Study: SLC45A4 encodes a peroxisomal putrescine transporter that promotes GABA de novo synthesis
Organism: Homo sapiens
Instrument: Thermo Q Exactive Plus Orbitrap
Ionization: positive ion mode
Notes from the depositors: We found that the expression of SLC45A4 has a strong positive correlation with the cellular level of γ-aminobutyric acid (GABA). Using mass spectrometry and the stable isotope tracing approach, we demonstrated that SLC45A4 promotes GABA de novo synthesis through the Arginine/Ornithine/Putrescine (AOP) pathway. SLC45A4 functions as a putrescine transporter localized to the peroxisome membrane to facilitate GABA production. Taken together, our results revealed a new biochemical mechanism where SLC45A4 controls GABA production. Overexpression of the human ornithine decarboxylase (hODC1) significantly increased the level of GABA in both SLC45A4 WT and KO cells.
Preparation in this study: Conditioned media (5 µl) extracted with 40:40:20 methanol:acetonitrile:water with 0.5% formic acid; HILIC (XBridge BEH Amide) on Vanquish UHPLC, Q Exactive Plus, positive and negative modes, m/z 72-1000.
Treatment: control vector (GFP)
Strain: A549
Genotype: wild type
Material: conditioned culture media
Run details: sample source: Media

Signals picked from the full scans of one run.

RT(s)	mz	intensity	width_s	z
360	193.002	4.9e4	11	-
360	178.881	4.9e4	5	-
360	332.183	4.1e4	5	-
360	206.067	4.0e4	2	-
360	320.065	1.1e5	12	-
360	269.018	9.3e4	16	-
360	205.068	5.3e4	10	-
360	294.206	4.7e4	7	-
360	222.113	4.7e4	21	-
360	186.113	4.5e4	5	-
360	327.141	4.3e4	3	-
360	156.102	3.8e4	2	-
360	172.097	3.7e4	3	-
361	202.084	1.5e5	15	-
361	139.988	1.1e5	50	-
361	180.087	7.2e4	16	-
361	204.052	6.4e4	9	-
361	178.022	5.5e4	5	-
361	140.057	4.9e4	7	-
361	238.180	4.0e4	5	-
361	380.254	3.9e4	5	-
361	157.974	7.8e4	49	-
361	146.980	5.3e4	9	-
361	116.046	5.1e4	8	-
361	267.144	4.8e4	17	-
361	153.102	4.5e4	6	-
361	144.040	1.3e5	9	-
361	182.067	8.3e4	15	-
361	339.060	6.3e4	12	-
361	130.061	5.2e4	9	-
361	392.288	4.1e4	5	-
361	209.139	3.8e4	3	-
362	111.017	9.5e4	7	-
362	197.968	8.9e4	5	-
362	298.186	7.6e4	17	-
362	103.132	7.0e4	53	-
362	195.114	5.9e4	6	-
362	326.253	4.6e4	9	-
362	359.056	4.3e4	3	-
362	180.049	9.2e4	5	-
362	249.049	6.3e4	6	-
362	272.170	5.3e4	6	-
362	264.060	4.3e4	4	-
362	228.196	4.0e4	3	-
362	239.127	1.2e5	6	-
362	205.033	9.6e4	8	-
362	187.058	9.0e4	12	-
362	220.044	7.4e4	6	-
362	100.051	6.0e4	78	-
362	158.013	5.4e4	11	-
363	254.005	6.8e4	4	-
363	368.048	5.0e4	2	-
363	230.989	4.4e4	3	-
363	182.978	8.2e4	4	-
363	203.934	4.7e4	3	-
364	231.084	1.8e5	8	-
364	275.110	1.4e5	5	-
364	203.976	3.9e4	2	-
364	160.181	1.1e5	27	-
364	319.136	9.0e4	3	-
364	323.062	6.2e4	2	-
364	286.943	4.6e4	2	-
365	239.947	7.2e4	3	-
365	78.956	6.9e4	6	-
365	241.973	6.1e4	3	-
365	302.974	1.1e5	5	-
365	94.066	4.4e4	10	-
365	239.978	1.5e5	5	-
365	526.884	1.1e5	2	-
365	358.918	9.3e4	3	-
365	212.936	9.2e4	4	-
365	464.883	8.6e4	2	-
365	273.095	7.4e4	3	-
365	486.865	7.1e4	2	-
365	124.097	4.4e4	5	-
366	274.936	1.1e5	3	-
366	402.883	9.3e4	3	-
366	229.962	8.4e4	3	-
366	462.904	1.4e5	3	-
366	524.904	1.4e5	2	-
366	546.886	1.4e5	2	-
366	242.962	1.3e5	3	-
366	252.928	1.3e5	3	-
366	422.885	9.8e4	3	-
366	340.882	9.3e4	2	-
366	262.113	8.8e4	3	-
366	286.126	8.0e4	2	-
366	172.058	1.7e5	15	-
366	245.136	1.4e5	2	-
366	628.887	1.3e5	2	-
366	308.933	1.2e5	3	-
366	484.885	9.9e4	2	-
366	303.141	9.4e4	1	-
366	237.967	8.6e4	4	-
366	442.927	7.8e4	2	-
367	400.903	1.6e5	3	-
367	321.950	1.4e5	14	-
367	177.038	1.1e5	2	-
367	313.235	9.4e4	4	-
367	619.882	7.4e4	4	-
367	295.934	7.0e4	3	-
367	282.950	1.6e5	19	-
367	361.235	1.5e5	5	-
367	233.099	1.3e5	6	-
367	228.121	8.3e4	3	-
367	128.907	7.8e4	3	-
367	271.115	7.8e4	3	-
367	438.917	1.8e5	3	-
367	602.948	1.7e5	11	-
367	365.073	1.6e5	7	-
367	242.100	1.3e5	6	-
367	872.918	1.2e5	4	-
367	419.970	9.9e4	3	-
367	487.189	9.2e4	3	-
367	225.205	1.7e5	3	-
367	189.073	1.6e5	3	-
367	284.993	1.3e5	10	-
367	331.209	1.2e5	6	-
367	526.933	8.4e4	2	-
368	289.126	1.6e5	22	-
368	252.980	1.5e5	11	-
368	438.942	1.5e5	4	-
368	129.052	1.4e5	15	-
368	356.913	1.3e5	4	-
368	708.912	1.0e5	3	-
368	360.924	9.3e4	3	-
368	614.955	9.2e4	3	-
368	574.911	1.3e5	2	-
368	241.116	1.2e5	6	-
368	229.068	1.1e5	9	-
368	469.936	9.4e4	4	-
368	259.115	1.6e5	7	-
368	80.948	1.6e5	8	-
368	106.046	1.2e5	8	-
368	191.115	1.1e5	3	-
368	682.972	1.0e5	3	-
369	440.948	1.5e5	10	-
369	337.967	1.5e5	6	-
369	222.071	1.5e5	9	-
369	530.982	1.1e5	3	-
369	637.924	9.0e4	3	-
369	74.865	8.7e4	7	-
369	914.902	1.2e5	4	-
369	600.018	1.1e5	2	-
369	625.943	1.4e5	6	-
369	326.957	1.4e5	3	-
369	190.003	1.3e5	5	-
369	900.975	1.2e5	2	-
369	532.463	1.1e5	2	-
369	555.000	1.1e5	5	-
369	737.469	9.9e4	3	-
370	720.015	1.8e5	3	-
370	920.464	1.3e5	4	-
370	333.152	1.2e5	13	-
370	645.937	1.2e5	4	-
370	719.927	1.2e5	4	-
370	672.996	1.1e5	4	-
370	147.016	8.0e4	2	-
370	465.207	1.8e5	13	-
370	984.924	1.8e5	6	-
370	411.010	1.7e5	14	-
370	444.960	1.6e5	13	-
370	518.990	1.6e5	9	-
370	993.008	1.5e5	4	-
370	520.482	1.4e5	6	-
370	742.966	1.3e5	5	-
370	563.432	1.2e5	3	-
370	802.018	1.1e5	3	-
370	814.500	1.0e5	5	-
370	790.915	9.0e4	5	-
370	354.009	1.8e5	7	-
370	850.441	1.6e5	4	-
370	322.970	1.1e5	7	-
370	645.435	1.7e5	7	-
370	806.990	1.6e5	3	-
370	569.969	1.6e5	6	-
370	830.951	1.5e5	6	-
370	345.204	1.4e5	3	-
370	720.516	1.4e5	2	-
370	748.004	1.3e5	5	-
370	437.235	1.3e5	4	-
370	433.292	1.2e5	5	-
370	745.613	1.1e5	10	-
370	745.644	1.0e5	7	-
370	668.893	9.8e4	2	-
371	574.910	1.8e5	7	-
371	960.963	1.7e5	3	-
371	704.980	1.5e5	7	-
371	301.141	1.5e5	8	-
371	631.005	1.4e5	3	-
371	153.206	1.3e5	3	-
371	251.952	1.3e5	6	-
371	580.993	1.1e5	5	-
371	951.965	1.1e5	6	-
371	689.962	1.0e5	2	-
371	818.971	1.8e5	5	-
371	123.003	1.3e5	10	-
371	604.922	1.8e5	11	-
371	82.027	1.7e5	7	-
371	638.514	1.5e5	4	-
371	502.941	1.3e5	7	-
371	912.954	1.3e5	2	-
371	326.957	1.2e5	5	-
371	273.095	1.0e5	12	-
372	809.440	1.8e5	6	-
372	599.993	1.8e5	8	-
372	584.944	1.8e5	6	-
372	943.923	1.6e5	5	-
372	528.479	1.3e5	7	-
372	739.906	1.7e5	9	-
372	715.955	1.7e5	3	-
372	120.987	8.6e4	5	-
372	832.899	1.8e5	9	-
372	389.230	1.4e5	11	-
372	682.972	1.1e5	2	-
372	104.971	9.7e4	3	-
373	481.916	1.5e5	4	-
373	251.952	1.5e5	7	-
373	147.998	1.4e5	15	-
373	604.954	1.2e5	8	-
373	420.993	8.7e4	4	-
373	493.897	8.4e4	3	-
373	624.954	8.4e4	3	-
373	474.000	7.7e4	2	-
373	364.952	1.4e5	11	-
373	404.973	1.4e5	7	-
373	520.920	1.3e5	6	-
373	337.967	1.2e5	9	-
373	469.448	1.1e5	4	-
373	313.235	9.5e4	9	-
373	225.205	1.2e5	4	-
373	187.045	1.1e5	4	-
374	256.987	1.5e5	10	-
374	872.917	1.3e5	6	-
374	386.077	9.1e4	3	-
374	487.189	8.3e4	6	-
374	627.891	7.8e4	3	-
374	350.796	1.4e5	9	-
374	493.013	1.1e5	11	-
374	333.955	9.4e4	5	-
374	614.954	9.4e4	3	-
374	526.932	8.7e4	4	-
374	168.147	1.7e5	4	-
374	482.906	1.6e5	12	-
374	92.037	9.9e4	138	-
374	177.038	1.2e5	4	-
374	259.115	1.0e5	10	-
374	237.967	8.2e4	19	-
375	295.934	1.1e5	5	-
375	519.968	1.1e5	4	-
375	345.204	8.0e4	6	-
375	156.042	1.3e5	5	-
375	191.115	1.2e5	5	-
375	262.134	9.9e4	9	-
375	202.077	9.6e4	6	-
375	205.069	7.9e4	2	-
375	308.933	6.0e4	3	-
376	438.942	1.8e5	11	-
376	564.909	1.7e5	11	-
376	544.906	1.6e5	15	-
376	708.912	1.5e5	7	-
376	189.073	1.5e5	7	-
376	356.913	1.3e5	9	-
376	628.887	1.3e5	7	-
376	504.888	1.2e5	4	-
376	790.914	1.2e5	6	-
376	155.056	1.2e5	4	-
376	419.970	1.0e5	4	-
376	648.891	1.0e5	5	-
376	266.892	9.6e4	7	-
376	437.235	9.3e4	6	-
376	534.899	7.7e4	3	-
376	306.160	7.1e4	6	-
376	522.924	1.7e5	9	-
376	338.108	1.1e5	7	-
376	484.885	8.9e4	7	-
376	285.142	8.7e4	9	-
376	233.099	1.6e5	7	-
376	157.084	1.1e5	11	-
376	385.210	1.0e5	3	-
376	331.209	1.0e5	12	-
377	120.987	6.2e4	5	-
377	652.848	6.0e4	3	-
377	269.209	7.4e4	5	-
377	466.980	5.7e4	3	-
377	242.100	1.2e5	8	-
377	197.090	9.5e4	6	-
377	566.888	7.9e4	3	-
377	242.962	6.9e4	3	-
377	424.864	5.0e4	7	-
378	422.885	1.2e5	8	-
378	303.141	7.6e4	7	-
378	199.039	5.8e4	3	-
378	259.079	5.6e4	3	-
378	104.009	5.5e4	6	-
378	546.885	1.1e5	8	-
378	241.973	7.1e4	10	-
378	243.120	6.6e4	10	-
378	187.094	6.4e4	7	-
378	200.237	6.2e4	90	-
378	143.118	5.1e4	3	-
378	257.136	4.6e4	5	-
378	186.915	1.7e5	6	-
379	252.928	1.4e5	8	-
379	187.075	1.1e5	2	-
379	212.936	1.1e5	8	-
379	287.146	8.2e4	7	-
379	269.136	8.0e4	2	-
379	241.116	1.1e5	8	-
379	245.136	9.3e4	10	-
379	213.110	6.3e4	8	-
379	716.828	4.7e4	5	-
379	654.828	6.6e4	4	-
379	304.008	4.7e4	6	-
379	164.930	4.6e4	3	-
379	249.001	4.1e4	2	-
379	382.906	4.0e4	3	-
379	524.904	1.8e5	8	-
379	400.903	1.7e5	8	-
379	402.882	1.5e5	7	-
379	206.028	1.3e5	30	-
379	548.865	1.2e5	5	-
379	570.847	9.4e4	5	-
379	619.882	9.1e4	8	-
379	608.886	4.4e4	5	-
379	330.152	3.7e4	3	-
380	239.978	1.7e5	18	-
380	340.882	1.5e5	7	-
380	358.918	1.5e5	6	-
380	486.865	8.9e4	7	-
380	632.847	6.7e4	5	-
380	215.978	5.3e4	6	-
380	392.287	4.1e4	1	-
380	630.867	7.2e4	7	-
380	248.170	6.0e4	15	-
380	253.924	5.9e4	14	-
380	405.186	4.9e4	5	-
380	407.911	3.8e4	7	-
380	155.964	1.8e5	21	-
380	144.928	1.4e5	33	-
380	526.883	1.4e5	7	-
380	302.974	1.3e5	12	-
380	135.176	1.3e5	43	-
380	160.181	1.1e5	44	-
380	464.883	9.0e4	7	-
380	377.215	4.9e4	2	-
380	245.234	4.8e4	38	-
380	243.084	4.2e4	5	-
381	274.936	1.3e5	9	-
381	181.170	1.3e5	26	-
381	289.162	6.6e4	12	-
381	215.223	5.4e4	42	-
381	72.082	8.9e4	46	-
381	319.895	6.4e4	12	-
381	134.118	5.1e4	36	-
381	363.162	4.8e4	5	-
381	279.939	4.7e4	12	-
381	119.086	4.7e4	14	-
381	147.162	1.7e5	43	-
381	148.172	4.5e4	39	-
382	174.128	3.8e4	56	-
382	319.136	1.1e5	7	-
382	130.142	7.5e4	42	-
382	323.929	6.7e4	13	-
382	345.911	5.8e4	9	-
382	286.943	5.0e4	19	-
382	146.109	4.3e4	20	-
382	222.170	3.7e4	9	-
384	150.190	5.0e4	41	-
384	275.110	1.4e5	17	-
384	239.947	8.5e4	16	-
385	392.288	4.0e4	15	-
385	224.881	6.5e4	16	-
388	118.150	5.2e4	37	-
388	184.889	1.6e5	28	-
389	230.248	3.9e4	14	-
389	155.081	1.0e5	9	-
390	263.997	5.9e4	22	-
390	195.114	4.7e4	8	-
390	198.149	3.8e4	16	-
391	606.369	4.5e4	13	-
391	203.976	5.1e4	26	-
394	216.022	3.9e4	6	-
394	258.033	3.7e4	7	-
395	401.207	7.5e4	21	-
395	335.181	3.8e4	14	-
395	95.078	8.6e4	10	-
395	119.086	4.8e4	6	-
396	419.275	1.6e5	16	-
396	176.029	5.7e4	10	-
396	226.165	3.9e4	30	-
396	114.055	5.1e4	16	-
396	415.278	3.7e4	1	-
397	119.086	4.6e4	4	-
398	135.048	9.9e4	7	-
399	204.994	4.3e4	34	-
399	144.066	4.1e4	5	-
399	636.417	3.8e4	20	-
399	138.066	3.7e4	17	-
399	144.102	1.1e5	35	-
